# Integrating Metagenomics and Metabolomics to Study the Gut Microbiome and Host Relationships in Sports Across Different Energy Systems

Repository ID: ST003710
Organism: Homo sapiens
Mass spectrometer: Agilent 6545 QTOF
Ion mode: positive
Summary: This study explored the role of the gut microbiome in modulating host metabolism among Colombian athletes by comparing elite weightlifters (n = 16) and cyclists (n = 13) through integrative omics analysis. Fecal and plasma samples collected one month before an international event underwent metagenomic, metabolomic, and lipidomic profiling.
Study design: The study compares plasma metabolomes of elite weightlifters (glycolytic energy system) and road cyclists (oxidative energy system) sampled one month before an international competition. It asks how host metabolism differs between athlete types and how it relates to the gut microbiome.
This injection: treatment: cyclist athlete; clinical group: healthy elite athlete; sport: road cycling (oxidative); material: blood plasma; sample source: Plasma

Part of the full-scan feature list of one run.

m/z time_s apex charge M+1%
800.671 974 2.6e3 - -
608.474 974 2.2e3 - -
927.662 974 1.6e3 - -
512.417 974 1.3e3 - -
571.435 974 1.2e3 - -
568.443 975 6.0e3 - -
590.454 975 3.2e3 - -
800.614 975 3.1e3 - -
818.662 975 1.5e3 - -
848.615 975 1.3e3 - -
441.321 976 3.9e3 - -
184.088 976 3.9e3 - -
71.086 976 3.1e3 - -
626.573 976 2.7e3 - -
111.117 976 1.7e3 - -
748.580 977 3.3e3 - -
520.423 977 2.8e3 - -
496.411 977 2.2e3 - -
878.699 977 1.7e3 - -
195.123 977 1.5e3 - -
823.671 977 1.5e3 - -
721.559 977 1.3e3 - -
524.417 978 6.3e3 1 40
666.641 978 4.2e3 1 47
309.279 978 3.8e3 - -
495.406 978 3.6e3 - -
477.395 978 2.6e3 - -
552.199 978 2.1e3 - -
758.309 978 1.8e3 - -
279.093 978 1.7e3 - -
736.579 978 1.6e3 - -
543.430 979 1.6e3 - -
922.473 979 1.6e3 - -
410.348 979 1.5e3 - -
393.322 979 1.4e3 - -
584.476 979 1.4e3 - -
790.684 979 1.4e3 - -
610.506 980 2.3e3 - -
571.420 980 2.2e3 - -
758.336 980 1.7e3 - -
575.503 980 1.6e3 - -
503.378 980 1.3e3 - -
642.631 981 5.2e3 1 59
817.650 981 1.8e3 - -
875.652 981 1.3e3 - -
564.432 982 1.8e3 - -
775.646 982 1.2e3 - -
480.390 983 5.2e3 - -
557.455 983 4.6e3 - -
1096.796 983 3.1e3 1 79
775.634 983 1.8e3 - -
801.547 983 1.7e3 - -
914.678 983 1.4e3 - -
798.630 984 5.5e3 - -
778.576 984 2.8e3 - -
503.410 984 1.9e3 - -
794.060 984 1.7e3 - -
548.900 985 2.8e3 - -
750.608 985 1.5e3 - -
921.471 985 1.3e3 - -
851.670 985 1.2e3 - -
1052.769 986 3.5e3 - -
372.294 986 1.6e3 - -
801.619 986 1.5e3 - -
716.518 986 1.5e3 - -
436.365 987 6.6e3 - -
526.888 987 3.8e3 2 55
668.621 987 1.8e3 - -
782.061 987 1.5e3 - -
899.490 987 1.3e3 - -
850.251 988 3.9e3 1 73
748.530 988 2.8e3 - -
898.612 988 2.0e3 - -
1008.742 989 5.3e3 1 48
523.436 989 4.4e3 - -
504.874 989 3.5e3 2 68
62.929 989 2.7e3 - -
749.555 989 2.0e3 - -
865.525 989 1.9e3 - -
536.166 989 1.6e3 - -
749.578 989 1.5e3 - -
299.351 990 6.1e3 - -
319.299 990 4.0e3 - -
850.668 990 2.5e3 - -
776.611 990 1.8e3 - -
817.618 990 1.8e3 - -
441.321 990 1.4e3 - -
773.624 991 5.4e3 - -
495.405 991 4.4e3 - -
457.350 991 2.1e3 - -
256.300 991 1.8e3 - -
384.348 991 1.7e3 - -
540.446 991 1.6e3 - -
754.656 991 1.6e3 - -
393.322 991 1.5e3 - -
828.664 991 1.4e3 - -
593.441 991 1.2e3 - -
491.375 992 6.0e3 2 54
964.716 992 4.8e3 1 46
267.269 992 4.4e3 - -
452.395 992 4.2e3 - -
95.086 992 3.4e3 - -
441.298 992 3.4e3 - -
815.694 992 3.0e3 - -
97.101 992 2.3e3 - -
435.369 992 2.2e3 - -
842.606 992 2.0e3 - -
682.511 992 1.7e3 - -
822.633 993 6.4e3 - -
482.862 993 3.3e3 2 74
736.575 993 2.1e3 - -
804.636 993 1.8e3 - -
600.468 993 1.6e3 - -
619.491 993 1.5e3 - -
547.521 994 4.3e3 1 47
340.394 994 2.0e3 - -
587.512 994 1.6e3 - -
920.689 995 7.0e3 1 40
469.361 995 3.2e3 - -
460.849 995 2.7e3 - -
122.054 995 1.9e3 - -
596.500 995 1.6e3 - -
601.479 995 1.4e3 - -
563.430 996 6.6e3 - -
505.426 996 3.4e3 - -
898.315 996 2.4e3 - -
824.622 996 2.0e3 - -
741.559 996 1.8e3 - -
876.667 997 7.0e3 1 44
304.228 997 4.9e3 - -
692.619 997 3.1e3 - -
800.547 997 2.6e3 - -
703.490 997 2.3e3 - -
870.652 997 2.2e3 - -
298.380 997 2.0e3 - -
547.436 997 1.6e3 - -
210.185 998 4.9e3 - -
445.119 998 4.4e3 - -
553.391 998 4.3e3 - -
631.193 998 3.5e3 - -
360.292 998 3.3e3 - -
429.088 998 2.2e3 - -
854.624 998 1.9e3 - -
349.295 998 1.7e3 - -
826.664 998 1.4e3 - -
822.600 999 3.7e3 - -
775.602 999 3.5e3 - -
827.630 999 1.8e3 - -
862.506 999 1.7e3 - -
792.707 999 1.5e3 - -
425.306 1000 6.6e3 - -
426.309 1000 3.3e3 - -
753.567 1000 2.8e3 - -
631.484 1000 1.7e3 - -
155.071 1001 2.8e3 - -
817.630 1001 2.4e3 - -
636.594 1001 2.4e3 - -
675.512 1001 1.8e3 - -
402.359 1001 1.8e3 - -
816.700 1001 1.5e3 - -
111.117 1001 1.5e3 - -
819.517 1001 1.4e3 - -
468.389 1001 1.4e3 - -
837.679 1001 1.3e3 - -
798.630 1002 5.6e3 - -
751.566 1002 5.4e3 - -
502.375 1002 4.0e3 - -
565.568 1002 3.3e3 - -
121.028 1002 3.0e3 - -
777.579 1002 2.8e3 - -
802.584 1002 2.5e3 1 72
356.071 1002 2.1e3 - -
719.536 1002 1.8e3 - -
281.212 1002 1.7e3 - -
127.148 1002 1.7e3 - -
284.295 1002 1.5e3 - -
876.801 1002 1.5e3 - -
339.379 1002 1.3e3 - -
119.086 1002 1.2e3 - -
223.064 1003 6.6e3 - -
425.364 1003 5.3e3 1 35
826.625 1003 3.3e3 - -
791.626 1003 2.6e3 - -
576.499 1003 1.7e3 - -
747.575 1004 7.0e3 - -
496.422 1004 5.0e3 - -
823.638 1004 3.6e3 - -
497.424 1004 2.8e3 - -
127.076 1004 1.8e3 - -
139.112 1004 1.4e3 - -
686.202 1005 5.1e3 1 48
924.272 1005 3.4e3 1 73
840.587 1005 1.6e3 - -
536.166 1005 1.4e3 - -
874.785 1005 1.3e3 - -
150.027 1006 2.5e3 - -
794.719 1006 1.8e3 - -
840.638 1006 1.7e3 - -
801.621 1006 1.7e3 - -
177.112 1006 1.6e3 - -
654.605 1007 5.5e3 1 52
818.512 1007 2.6e3 - -
435.347 1007 1.4e3 - -
749.535 1008 2.0e3 - -
720.553 1008 1.8e3 - -
674.506 1009 3.5e3 - -
567.421 1009 3.4e3 - -
778.583 1009 2.5e3 - -
489.398 1009 2.2e3 - -
764.631 1009 1.8e3 - -
734.618 1009 1.7e3 - -
569.477 1010 4.6e3 - -
547.403 1010 4.2e3 - -
488.395 1010 3.6e3 - -
327.253 1010 3.2e3 - -
841.488 1010 2.9e3 - -
680.615 1010 1.8e3 - -
505.425 1010 1.8e3 - -
892.514 1010 1.7e3 - -
521.421 1011 5.1e3 - -
858.652 1011 3.3e3 - -
615.519 1011 2.5e3 - -
503.410 1011 2.2e3 - -
543.402 1011 2.1e3 - -
844.621 1011 1.7e3 - -
864.485 1011 1.6e3 - -
540.447 1012 6.4e3 1 53
135.117 1012 2.3e3 - -
852.251 1013 4.2e3 1 50
184.087 1013 3.3e3 - -
932.506 1013 2.7e3 - -
545.407 1013 2.4e3 - -
867.503 1013 2.0e3 - -
59.050 1013 1.7e3 - -
548.404 1013 1.6e3 - -
741.644 1013 1.4e3 - -
776.578 1014 5.1e3 - -
851.252 1014 4.3e3 - -
542.427 1014 4.2e3 - -
637.501 1014 3.9e3 - -
902.463 1014 2.6e3 1 78
283.264 1014 2.2e3 - -
620.495 1014 2.1e3 - -
587.456 1014 2.1e3 - -
1000.288 1014 1.9e3 - -
830.610 1014 1.9e3 - -
678.506 1014 1.9e3 - -
983.258 1014 1.7e3 - -
840.592 1014 1.6e3 - -
826.630 1014 1.5e3 - -
825.656 1014 1.4e3 - -
407.390 1015 5.6e3 - -
281.248 1015 4.9e3 - -
850.251 1015 4.7e3 - -
809.709 1015 2.2e3 - -
591.460 1016 6.7e3 1 43
809.739 1016 1.7e3 - -
574.454 1016 1.7e3 - -
866.532 1016 1.5e3 - -
890.500 1017 4.3e3 - -
701.411 1017 3.9e3 1 52
897.455 1017 3.2e3 - -
922.471 1017 2.6e3 1 58
778.569 1017 2.5e3 1 65
233.155 1017 2.3e3 - -
740.553 1017 2.3e3 - -
974.480 1017 1.6e3 - -
826.545 1017 1.5e3 - -
584.474 1018 5.4e3 1 40
671.468 1018 3.4e3 1 60
507.428 1018 3.2e3 - -
878.474 1018 2.3e3 - -
1046.793 1018 2.3e3 - -
998.289 1018 2.0e3 1 99
736.577 1018 1.5e3 - -
463.400 1019 7.1e3 - -
98.984 1019 6.0e3 - -
682.489 1019 4.5e3 - -
738.572 1019 3.6e3 1 57
485.383 1019 3.3e3 - -
910.518 1019 2.5e3 - -
721.507 1019 2.2e3 - -
856.717 1019 2.0e3 - -
913.662 1019 1.8e3 - -
736.540 1019 1.7e3 - -
1056.296 1019 1.4e3 - -
305.304 1020 6.1e3 - -
709.517 1020 5.7e3 1 37
686.441 1020 5.5e3 - -
547.436 1020 5.3e3 - -
896.453 1020 4.8e3 - -
569.421 1020 4.7e3 - -
694.498 1020 2.5e3 - -
587.446 1020 2.4e3 - -
913.326 1020 2.2e3 - -
571.427 1020 2.2e3 - -
898.649 1020 2.1e3 - -
575.503 1020 2.0e3 - -
122.054 1020 1.7e3 - -
792.707 1020 1.6e3 - -
628.500 1021 5.1e3 - -
456.347 1021 4.9e3 - -
688.500 1021 4.5e3 - -
107.049 1021 4.4e3 - -
723.509 1021 3.4e3 - -
693.457 1021 2.8e3 - -
135.044 1021 2.1e3 - -
887.528 1021 1.9e3 - -
933.510 1021 1.6e3 - -
840.486 1022 4.6e3 - -
228.269 1022 3.6e3 - -
824.648 1022 3.1e3 - -
891.502 1022 2.6e3 - -
212.238 1022 2.2e3 - -
795.722 1022 1.8e3 - -
794.510 1022 1.7e3 - -
558.458 1022 1.7e3 - -
717.561 1022 1.7e3 - -
924.482 1022 1.5e3 - -
431.353 1023 6.4e3 1 38
607.392 1023 5.3e3 1 55
586.452 1023 4.9e3 - -
630.479 1023 3.9e3 - -
416.390 1023 3.7e3 - -
541.367 1023 3.7e3 - -
696.616 1023 3.5e3 - -
271.320 1023 3.2e3 - -
898.317 1023 2.8e3 - -
950.478 1023 2.5e3 - -
1072.308 1023 2.3e3 - -
580.499 1023 2.1e3 - -
883.641 1023 2.1e3 3 98
695.503 1023 1.9e3 - -
741.643 1023 1.8e3 - -
984.258 1023 1.7e3 - -
543.430 1023 1.7e3 - -
177.055 1024 6.4e3 - -
565.402 1024 5.6e3 - -
758.222 1024 4.7e3 - -
564.397 1024 4.2e3 - -
672.527 1024 4.1e3 - -
149.059 1024 4.0e3 - -
884.608 1024 3.4e3 - -
549.410 1024 3.1e3 - -
102.091 1024 2.6e3 - -
458.349 1024 2.5e3 - -
399.251 1024 2.3e3 - -
633.452 1025 5.7e3 - -
435.350 1025 4.6e3 - -
405.373 1025 3.7e3 - -
1014.767 1025 3.5e3 - -
391.357 1025 3.0e3 - -
716.551 1025 2.9e3 - -
694.545 1025 2.7e3 - -
578.127 1025 2.6e3 - -
356.071 1025 4.8e3 - -
95.085 1025 2.1e3 - -
241.097 1026 5.8e3 - -
295.108 1026 4.5e3 - -
1068.702 1026 4.3e3 - -
605.236 1026 3.8e3 - -
606.244 1026 3.6e3 - -
255.114 1026 3.5e3 - -
637.159 1026 2.7e3 - -
642.154 1026 2.6e3 - -
927.667 1026 2.6e3 - -
716.558 1026 2.3e3 - -
898.679 1026 2.2e3 - -
577.127 1027 3.9e3 - -
993.255 1027 3.6e3 - -
221.085 1027 3.4e3 - -
574.455 1027 1.9e3 - -
163.112 1028 3.3e3 - -
297.243 1028 3.2e3 - -
454.374 1028 3.2e3 - -
357.068 1028 3.0e3 - -
849.775 1028 2.5e3 - -
121.072 1028 2.2e3 - -
385.348 1028 2.1e3 - -
445.389 1029 6.2e3 - -
401.363 1029 5.5e3 - -
281.051 1029 4.7e3 - -
505.426 1029 4.3e3 - -
535.472 1029 4.0e3 - -
627.217 1029 3.6e3 - -
597.504 1029 3.3e3 - -
822.756 1029 3.2e3 - -
150.027 1029 3.0e3 - -
830.621 1029 3.0e3 1 60
740.557 1029 2.9e3 - -
121.028 1029 2.9e3 - -
383.331 1029 2.7e3 - -
600.469 1029 2.6e3 - -
298.380 1029 2.5e3 - -
420.321 1029 2.3e3 - -
549.452 1029 2.0e3 - -
589.445 1029 1.8e3 - -
817.651 1029 1.6e3 - -
888.803 1030 6.5e3 - -
711.542 1030 5.9e3 1 56
